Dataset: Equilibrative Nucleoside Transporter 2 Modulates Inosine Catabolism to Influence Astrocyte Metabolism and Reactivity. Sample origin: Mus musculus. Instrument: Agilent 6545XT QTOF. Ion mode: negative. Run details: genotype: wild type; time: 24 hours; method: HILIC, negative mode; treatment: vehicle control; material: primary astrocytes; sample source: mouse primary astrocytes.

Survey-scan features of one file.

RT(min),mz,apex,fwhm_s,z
1.13,69.0,9.1e3,18,-
1.23,236.9,2.1e3,4,-
1.23,198.9,1.0e3,5,-
1.23,336.8,4.1e2,2,-
1.23,220.9,1.9e4,5,-
1.23,222.9,1.0e4,4,-
1.23,200.9,7.3e2,4,-
1.23,217.0,4.6e2,20,-
1.23,451.9,4.2e2,2,-
1.24,69.0,2.9e3,4,-
1.24,238.9,1.5e3,5,-
1.24,224.9,1.4e3,5,-
1.24,201.0,4.8e2,5,-
1.25,98.9,3.1e6,4,1
1.25,100.9,9.4e5,4,1
1.25,83.0,1.9e5,4,-
1.25,85.0,4.7e4,4,-
1.25,67.0,8.1e3,4,-
1.25,113.0,8.0e2,6,-
1.25,354.0,4.8e2,3,-
1.25,57.0,4.8e2,5,-
1.26,114.0,7.8e3,4,-
1.27,62.0,5.7e3,3,-
1.27,77.0,3.2e3,5,-
1.27,255.2,3.1e3,4,1
1.27,249.0,2.3e3,11,-
1.27,141.0,1.3e3,5,-
1.27,59.0,1.1e3,5,-
1.27,183.9,8.5e2,2,-
1.27,283.3,7.5e2,4,-
1.28,229.0,5.9e3,2,-
1.28,344.0,3.3e3,2,-
1.28,342.0,5.0e2,2,-
1.28,199.2,6.3e3,2,-
1.28,146.0,8.5e2,4,-
1.29,500.3,1.2e3,2,-
1.30,134.0,1.1e3,2,-
1.33,227.1,5.9e2,4,-
1.38,242.2,5.5e2,2,-
1.43,171.1,4.7e2,8,-
1.45,78.9,9.6e2,7,-
1.46,229.0,8.1e2,5,-
1.48,80.9,9.6e2,7,-
1.49,344.0,9.1e2,6,-
1.52,124.0,2.1e3,7,-
1.52,130.0,1.4e3,9,-
1.52,80.0,5.7e2,8,-
1.53,239.0,1.0e4,7,1
1.53,72.0,3.6e2,6,-
1.70,134.0,1.4e3,9,-
1.72,66.0,5.7e2,27,-
1.73,121.0,1.1e3,31,-
1.75,141.0,1.1e3,19,-
1.82,77.0,4.9e2,32,-
1.82,165.0,3.5e2,13,-
1.85,280.0,4.3e2,3,-
1.86,129.1,4.6e2,10,-
1.87,198.0,7.0e3,4,-
1.87,201.0,3.6e2,3,-
1.88,95.0,4.6e2,2,-
1.90,198.0,1.1e4,2,1
1.90,200.0,3.5e3,4,-
1.90,134.9,2.5e3,3,-
1.90,92.9,2.0e3,3,-
1.90,94.9,1.1e3,3,-
1.90,146.0,9.9e2,2,-
1.90,166.0,9.5e2,2,-
1.90,136.9,9.1e2,3,-
1.90,181.0,8.0e2,5,-
1.90,135.0,3.8e2,2,-
1.91,258.9,3.1e3,2,-
1.91,257.9,6.9e2,4,-
1.92,199.0,1.4e3,2,-
1.92,97.0,1.4e3,11,-
1.97,99.0,5.1e2,7,-
2.01,88.0,3.9e2,4,-
2.08,199.0,8.2e2,4,-
2.11,203.0,4.1e2,2,-
2.12,258.9,3.3e3,5,1
2.12,257.9,7.6e2,5,-
2.12,100.0,7.1e2,2,-
2.12,99.9,6.4e2,6,-
2.12,85.0,4.0e3,9,-
2.12,134.9,2.0e3,9,-
2.12,92.9,1.8e3,8,-
2.12,146.0,1.5e3,4,-
2.12,232.9,6.5e2,4,-
2.13,83.0,1.3e4,7,-
2.13,136.9,6.6e2,9,-
2.14,98.9,2.1e5,31,-
2.14,100.9,5.3e4,30,-
2.15,94.9,9.4e2,10,-
2.15,162.8,4.8e2,9,-
2.17,67.0,6.2e2,35,-
2.17,103.0,3.7e2,3,-
2.18,160.8,3.8e2,7,-
2.20,157.0,6.4e2,7,-
2.20,164.1,5.0e2,5,-
2.27,89.0,5.4e2,6,-
2.36,130.1,1.2e3,16,-
2.37,260.1,2.7e3,4,1
2.37,216.1,1.4e3,5,-
2.37,159.1,9.7e2,5,-
2.41,218.1,8.9e2,4,-
2.41,141.0,6.4e2,8,-
2.43,59.0,4.8e2,12,-
2.44,65.0,5.8e2,3,-
2.45,66.0,7.2e2,56,-
2.48,72.0,1.2e3,2,-
2.49,197.0,1.5e3,5,-
2.49,117.0,9.5e2,6,-
2.49,72.0,6.4e2,4,-
2.49,451.0,6.3e2,3,-
2.49,89.0,4.4e2,3,-
2.50,214.0,5.3e4,4,1
2.50,134.1,5.8e2,5,-
2.50,199.0,4.8e2,5,-
2.50,153.0,4.6e2,6,-
2.50,140.0,3.5e2,5,-
2.51,236.0,4.3e2,8,-
2.54,151.0,1.5e3,4,-
2.56,328.0,1.3e3,3,-
2.56,148.0,9.8e2,3,-
2.56,219.0,9.6e2,3,-
2.57,334.1,7.7e2,3,-
2.57,217.0,4.9e2,5,-
2.59,128.0,4.5e3,3,-
2.59,237.1,1.2e3,3,-
2.64,165.0,8.6e2,35,-
2.64,141.0,4.1e2,9,-
2.65,199.0,6.1e2,3,-
2.67,121.0,2.9e3,46,-
2.72,271.0,1.6e3,9,-
2.72,82.0,3.5e2,11,-
2.72,77.0,1.1e3,41,-
2.72,190.0,5.1e2,36,-
2.73,249.0,4.4e2,5,-
2.77,146.0,1.1e3,39,-
2.78,77.0,2.2e3,65,-
2.86,352.1,9.8e2,2,-
2.86,141.0,6.5e2,6,-
2.86,206.0,3.7e2,11,-
2.87,249.0,1.6e3,67,-
2.91,180.1,4.8e2,9,-
2.95,116.1,6.4e2,12,-
2.99,154.9,4.6e2,7,-
3.01,237.1,4.4e2,3,-
3.01,95.0,7.4e2,41,-
3.01,85.0,3.7e2,3,-
3.03,271.0,2.1e3,8,-
3.04,128.0,2.9e3,5,-
3.05,82.0,1.0e3,6,-
3.06,124.0,7.3e4,5,1
3.06,80.0,2.5e4,5,-
3.06,249.0,1.6e3,4,-
3.11,181.1,6.9e2,8,-
3.11,206.0,4.1e2,3,-
3.12,217.0,1.4e3,22,-
3.14,114.1,6.8e2,5,-
3.14,116.9,4.7e2,6,-
3.15,199.0,5.4e2,6,-
3.15,173.0,3.5e2,6,-
3.17,173.0,1.0e3,7,-
3.17,201.0,7.3e2,23,-
3.18,154.9,6.5e2,7,-
3.24,61.0,5.2e2,2,-
3.25,119.0,3.4e3,2,-
3.25,294.9,1.9e3,3,-
3.25,350.9,8.3e2,2,-
3.26,392.9,3.2e3,3,-
3.26,546.8,6.8e2,2,-
3.26,492.9,6.7e2,4,-
3.26,644.8,6.6e2,2,-
3.26,141.0,2.1e3,5,-
3.26,490.9,2.0e3,4,-
3.26,115.0,1.6e3,4,-
3.26,394.9,8.7e2,3,-
3.26,159.0,6.7e2,4,-
3.26,742.8,5.4e2,5,-
3.27,840.7,5.7e2,4,-
3.28,408.9,4.7e3,9,1
3.28,506.9,3.9e3,8,1
3.28,588.8,3.7e3,9,1
3.28,310.9,2.8e3,10,-
3.28,688.8,2.3e3,14,-
3.28,590.8,1.4e3,8,-
3.28,508.9,1.2e3,9,-
3.28,312.9,6.3e2,11,-
3.28,953.7,4.3e2,3,-
3.28,903.7,4.1e2,3,1
3.29,686.8,5.4e3,13,1
3.29,784.8,4.1e3,17,1
3.29,604.9,2.2e3,15,-
3.29,952.7,3.7e2,3,-
3.30,606.9,1.0e3,10,-
3.30,788.8,5.2e2,17,-
3.30,690.8,5.0e2,17,-
3.30,1001.7,3.8e2,2,1
3.31,143.0,6.1e2,23,-
3.31,984.7,7.6e2,20,-
